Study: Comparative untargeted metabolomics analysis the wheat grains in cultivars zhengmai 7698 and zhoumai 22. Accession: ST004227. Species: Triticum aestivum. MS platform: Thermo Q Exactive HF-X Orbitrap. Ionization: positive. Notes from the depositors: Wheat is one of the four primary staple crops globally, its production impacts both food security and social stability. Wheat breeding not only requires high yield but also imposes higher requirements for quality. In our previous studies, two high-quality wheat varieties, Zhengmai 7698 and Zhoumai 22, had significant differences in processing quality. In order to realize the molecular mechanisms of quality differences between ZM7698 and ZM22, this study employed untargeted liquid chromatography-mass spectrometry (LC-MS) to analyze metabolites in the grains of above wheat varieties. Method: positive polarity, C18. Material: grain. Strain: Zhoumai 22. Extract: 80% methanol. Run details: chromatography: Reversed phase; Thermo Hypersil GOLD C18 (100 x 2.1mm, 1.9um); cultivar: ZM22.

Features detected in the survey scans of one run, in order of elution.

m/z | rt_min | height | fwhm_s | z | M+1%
125.096 | 5.94 | 7.9e6 | 5 | - | -
189.037 | 5.94 | 7.3e6 | 9 | - | -
421.304 | 5.94 | 7.2e6 | 6 | 1 | 23
443.262 | 5.94 | 6.7e6 | 10 | 1 | 24
325.274 | 5.95 | 1.8e7 | 8 | 1 | 23
305.248 | 5.95 | 1.8e7 | 14 | 1 | 22
371.047 | 5.95 | 4.3e6 | 4 | - | -
423.235 | 5.96 | 1.3e7 | 21 | - | -
451.305 | 5.96 | 5.0e6 | 8 | - | -
469.316 | 5.96 | 4.5e6 | 9 | - | -
394.256 | 5.96 | 3.7e6 | 12 | - | -
331.188 | 5.97 | 1.2e7 | 6 | 1 | 17
185.057 | 5.97 | 7.5e6 | 4 | - | -
163.076 | 5.97 | 7.5e6 | 5 | - | -
733.364 | 5.97 | 5.6e6 | 8 | 1 | 37
203.053 | 5.97 | 5.3e6 | 18 | - | -
487.215 | 5.97 | 4.0e6 | 5 | - | -
555.278 | 5.97 | 3.9e6 | 28 | - | -
323.183 | 5.97 | 3.7e6 | 40 | - | -
237.110 | 5.98 | 1.2e7 | 4 | - | -
467.300 | 5.98 | 8.2e6 | 9 | 1 | 30
224.162 | 5.98 | 5.3e6 | 4 | - | -
299.110 | 5.98 | 5.0e6 | 4 | - | -
485.311 | 5.98 | 3.7e6 | 13 | - | -
281.172 | 5.99 | 9.2e6 | 17 | - | -
331.209 | 5.99 | 7.9e6 | 5 | - | -
455.310 | 5.99 | 4.5e6 | 9 | - | -
689.371 | 6.00 | 2.3e7 | 10 | 1 | 34
457.267 | 6.00 | 6.0e6 | 6 | 1 | 27
303.232 | 6.01 | 4.4e6 | 41 | - | -
265.180 | 6.01 | 4.1e6 | 5 | - | -
313.235 | 6.01 | 3.8e6 | 7 | - | -
687.356 | 6.02 | 2.4e7 | 9 | 1 | 37
439.314 | 6.02 | 1.9e7 | 5 | 1 | 28
541.298 | 6.02 | 1.9e7 | 29 | 1 | 31
347.230 | 6.02 | 1.6e7 | 5 | 1 | 20
136.022 | 6.02 | 5.9e6 | 5 | - | -
231.136 | 6.02 | 5.4e6 | 5 | - | -
417.332 | 6.03 | 1.6e7 | 5 | 1 | 25
369.225 | 6.03 | 1.3e7 | 8 | 1 | 20
